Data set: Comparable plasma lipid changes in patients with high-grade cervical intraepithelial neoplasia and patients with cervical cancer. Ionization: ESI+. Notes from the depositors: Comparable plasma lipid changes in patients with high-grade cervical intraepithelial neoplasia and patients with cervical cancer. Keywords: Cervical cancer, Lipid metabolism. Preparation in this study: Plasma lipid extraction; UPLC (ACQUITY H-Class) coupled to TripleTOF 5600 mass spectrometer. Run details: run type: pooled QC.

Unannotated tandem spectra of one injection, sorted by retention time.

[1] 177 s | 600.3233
"mz","RA"
"437.2065","84"
"518.3142","305"
"518.3271","335"
"540.3066","112"
"600.3223","999"
"600.3292","710"

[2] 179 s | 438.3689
"mz","RA"
"89.0667","70"
"133.0893","140"
"239.1478","217"
"239.1588","217"
"421.3315","140"
"421.3373","217"
"421.3460","712"
"421.3518","573"
"421.3605","929"
"438.3676","999"

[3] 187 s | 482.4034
"mz","RA"
"465.3540","152"
"465.3692","500"
"465.3875","201"
"482.4049","999"

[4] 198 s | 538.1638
"mz","RA"
"281.0479","122"
"480.3338","250"
"480.3492","250"
"505.0890","122"
"505.1176","250"
"521.1390","250"
"538.1640","999"

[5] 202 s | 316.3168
"mz","RA"
"59.0576","54"
"256.9602","109"
"256.9670","168"
"299.2591","109"
"299.2811","277"
"299.2908","722"
"299.3055","223"
"316.3137","999"

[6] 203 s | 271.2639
"mz","RA"
"55.0666","51"
"57.0703","51"
"137.1258","51"
"150.0887","51"
"155.9504","51"
"271.2664","999"

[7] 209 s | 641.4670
"mz","RA"
"59.0598","72"
"59.0641","111"
"59.0685","147"
"583.3889","147"
"583.3991","183"
"583.4059","254"
"583.4128","401"
"583.4196","365"
"583.4503","111"
"641.4707","999"

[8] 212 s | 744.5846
"mz","RA"
"196.1368","41"
"744.5739","999"
"744.5854","954"
"744.5931","825"

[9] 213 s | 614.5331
"mz","RA"
"281.2466","601"
"281.2513","535"
"299.2568","268"
"317.2569","398"
"317.2619","463"
"317.2670","999"
"317.2770","731"
"597.4858","268"
"597.5065","333"
"597.5135","333"
"597.5273","333"
"614.5318","535"
"614.5388","398"

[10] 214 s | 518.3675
"mz","RA"
"159.0589","313"
"159.0642","313"
"159.0678","502"
"381.2855","123"
"381.2965","374"
"441.3071","190"
"441.3190","190"
"441.3309","502"
"441.3368","251"
"441.3635","123"
"501.3295","190"
"501.3421","313"
"518.3649","686"
"518.3714","999"

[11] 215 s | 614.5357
"mz","RA"
"281.2419","211"
"281.2466","474"
"281.2537","314"
"299.2568","263"
"317.2619","840"
"317.2670","999"
"317.2745","577"
"597.5031","314"
"597.5100","422"
"614.5283","788"

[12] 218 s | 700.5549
"mz","RA"
"133.0843","41"
"700.5540","912"
"700.5615","999"

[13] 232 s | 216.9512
"mz","RA"
"98.9834","89"
"111.1165","89"
"129.1272","89"
"158.0054","182"
"158.0125","999"
"158.0161","364"
"173.0770","89"
"175.9814","89"
"199.1718","89"
"216.9492","182"

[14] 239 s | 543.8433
"mz","RA"
"69.0731","65"
"174.1312","65"
"439.7982","65"
"462.4475","65"
"469.7408","65"
"484.2310","65"
"499.9297","65"
"506.3696","65"
"523.5480","65"
"534.8522","65"
"543.8363","464"
"543.8495","999"

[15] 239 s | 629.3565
"mz","RA"
"59.0631","54"
"546.3367","109"
"547.3312","109"
"547.3477","223"
"547.3676","168"
"569.3242","109"
"629.3528","999"
"629.3635","386"

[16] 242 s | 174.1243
"mz","RA"
"76.0320","54"
"83.0734","54"
"85.0411","54"
"86.0578","54"
"91.0525","54"
"91.0552","54"
"96.0898","54"
"99.0934","54"
"113.1080","54"
"116.0876","54"
"117.0517","54"
"130.0588","54"
"131.0775","54"
"132.0596","54"
"132.0661","54"
"132.0677","54"
"132.0726","54"
"132.0823","54"
"155.9488","54"
"155.9682","54"
"157.1332","54"
"159.1053","54"
"174.1218","445"
"174.1236","554"
"174.1255","386"
"174.1274","999"

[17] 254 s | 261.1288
"mz","RA"
"71.0896","24"
"113.0598","24"
"180.9741","24"
"181.0919","24"
"189.0742","24"
"198.8750","24"
"198.9587","24"
"200.0544","24"
"200.9446","24"
"200.9727","47"
"261.1308","999"

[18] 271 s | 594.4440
"mz","RA"
"297.2434","150"
"541.4518","97"
"577.4661","199"
"585.9272","150"
"592.5980","97"
"594.4465","999"

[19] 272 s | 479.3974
"mz","RA"
"59.0651","41"
"88.1064","82"
"88.1104","290"
"88.1130","583"
"88.1170","334"
"89.1172","249"
"479.3915","999"
"479.3977","583"
"479.4039","457"

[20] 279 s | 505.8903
"mz","RA"
"83.0887","49"
"497.3537","152"
"497.3663","250"
"497.3758","250"
"497.3884","201"
"505.8849","999"
"505.8913","852"

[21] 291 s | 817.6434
"mz","RA"
"177.1057","34"
"755.9037","34"
"756.0902","34"
"757.3028","34"
"773.8468","34"
"773.9962","34"
"774.0472","34"
"787.0815","34"
"817.6324","889"
"817.6485","999"

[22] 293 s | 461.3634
"mz","RA"
"71.0969","47"
"133.0861","93"
"318.1962","145"
"429.0985","93"
"444.3423","191"
"452.8379","238"
"452.8469","238"
"452.8589","238"
"452.8650","145"
"453.3462","145"
"461.3593","999"

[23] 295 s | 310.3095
"mz","RA"
"60.0642","33"
"205.0858","65"
"275.2699","65"
"279.1585","65"
"293.1924","33"
"293.2432","33"
"293.2698","33"
"293.2819","134"
"293.2867","101"
"310.3095","999"

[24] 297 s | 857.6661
"mz","RA"
"219.2383","36"
"753.7975","72"
"795.8557","36"
"795.8995","36"
"797.8898","36"
"813.6797","36"
"813.8328","36"
"857.6563","559"
"857.6729","999"

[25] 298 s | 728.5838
"mz","RA"
"263.2474","54"
"641.2430","54"
"666.8242","54"
"728.5814","945"
"728.5890","999"

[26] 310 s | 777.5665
"mz","RA"
"219.0228","44"
"689.7800","44"
"705.8510","44"
"715.8373","44"
"715.8751","44"
"715.9355","44"
"716.4120","44"
"719.3951","44"
"734.1164","44"
"755.4814","44"
"777.5666","999"
"777.5745","863"

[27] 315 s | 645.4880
"mz","RA"
"112.8948","49"
"645.4816","999"
"645.4888","950"

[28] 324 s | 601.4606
"mz","RA"
"59.0663","53"
"601.4539","716"
"601.4609","999"
"601.4678","935"

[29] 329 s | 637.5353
"mz","RA"
"637.4513","701"
"637.4584","740"
"637.4691","999"
"637.4798","478"
"637.4905","514"
"637.5084","147"
"637.5226","402"
"637.5369","514"
"637.5511","478"
"637.9437","111"
"637.9579","219"
"637.9722","331"
"637.9793","255"

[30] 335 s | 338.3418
"mz","RA"
"59.0632","199"
"59.0686","101"
"303.3078","65"
"321.3136","134"
"338.3373","999"
"338.3451","699"

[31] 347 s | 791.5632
"mz","RA"
"66.9167","44"
"184.0760","88"
"757.5533","88"
"773.5222","88"
"773.5536","181"
"773.5655","181"
"782.5471","93"
"791.5568","641"
"791.5647","685"
"791.5726","999"

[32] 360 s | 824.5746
"mz","RA"
"702.8786","98"
"806.5463","299"
"806.5544","250"
"806.5664","152"
"824.5701","602"
"824.5823","999"

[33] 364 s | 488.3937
"mz","RA"
"64.9389","44"
"327.2395","315"
"327.2446","679"
"327.2497","773"
"327.2548","950"
"327.2625","497"
"471.3765","89"
"488.3896","999"
"488.3958","822"

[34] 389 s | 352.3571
"mz","RA"
"59.0609","54"
"74.0954","223"
"74.1063","109"
"352.3527","999"
"352.3580","885"

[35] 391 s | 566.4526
"mz","RA"
"104.1117","32"
"504.9386","32"
"505.6850","32"
"506.8390","32"
"508.3096","32"
"522.1445","32"
"522.8098","32"
"522.8550","32"
"522.9035","32"
"566.4507","602"
"566.4608","999"

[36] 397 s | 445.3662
"mz","RA"
"59.0631","277"
"59.0674","366"
"428.3724","999"
"428.3783","999"
"429.0833","366"
"445.3639","731"
"445.3699","910"

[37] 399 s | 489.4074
"mz","RA"
"59.0619","162"
"357.9626","81"
"402.1951","81"
"489.4017","747"
"489.4110","999"

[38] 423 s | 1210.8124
"mz","RA"
"259.1639","48"
"1210.7980","999"
"1210.8079","451"
"1210.8275","893"

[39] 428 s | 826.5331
"mz","RA"
"808.5958","121"
"826.5407","999"

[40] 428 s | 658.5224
"mz","RA"
"113.1302","61"
"497.3721","250"
"497.3784","750"
"497.3847","682"
"497.3910","433"
"497.3973","311"
"641.4913","189"
"641.5057","250"
"658.5185","999"

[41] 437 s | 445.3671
"mz","RA"
"59.0609","293"
"59.0652","293"
"307.2974","178"
"341.0143","178"
"428.3699","178"
"429.0925","235"
"445.3673","999"
"445.3733","879"

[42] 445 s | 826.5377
"mz","RA"
"549.4761","160"
"549.4893","242"
"809.4875","160"
"809.5117","134"
"809.5278","108"
"809.5358","108"
"826.5444","999"

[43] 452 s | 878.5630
"mz","RA"
"601.5048","309"
"861.5203","259"
"861.5327","360"
"861.5451","259"
"878.5527","781"
"878.5652","999"

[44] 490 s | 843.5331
"mz","RA"
"785.5463","278"
"785.5542","374"
"785.5621","278"
"785.5780","511"
"785.5938","374"
"843.5229","762"
"843.5352","999"
"843.5434","566"

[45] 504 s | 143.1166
"mz","RA"
"59.0608","89"
"82.9959","89"
"84.0781","182"
"84.0820","226"
"84.0949","89"
"101.0066","89"
"101.1060","226"
"101.1103","226"
"101.9488","89"
"102.0886","138"
"125.0275","89"
"143.1177","999"

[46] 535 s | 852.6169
"mz","RA"
"794.5494","388"
"794.5654","489"
"794.5773","491"
"794.5972","243"
"852.6121","754"
"852.6204","999"

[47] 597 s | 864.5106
"mz","RA"
"767.5593","129"
"806.5640","264"
"864.5036","999"

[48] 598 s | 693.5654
"mz","RA"
"184.0684","46"
"184.0837","46"
"483.2260","46"
"675.4571","46"
"676.5959","46"
"691.4283","46"
"693.5550","999"
"693.5624","903"
"693.5699","999"

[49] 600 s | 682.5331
"mz","RA"
"311.2507","79"
"337.2650","163"
"337.2702","242"
"337.2780","163"
"337.2832","242"
"647.5286","123"
"665.4914","123"
"665.5206","202"
"680.4012","40"
"682.5367","999"

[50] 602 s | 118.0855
"mz","RA"
"58.0653","102"
"58.0707","158"
"58.0783","102"
"59.0731","102"
"72.0809","102"
"76.0765","102"
"86.0946","311"
"86.1012","362"
"86.1077","158"
"101.1178","158"
"101.1263","158"
"118.0859","999"

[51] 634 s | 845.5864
"mz","RA"
"834.5804","314"
"834.6008","577"
"834.6131","525"
"835.5889","263"
"845.5758","685"
"845.5881","999"
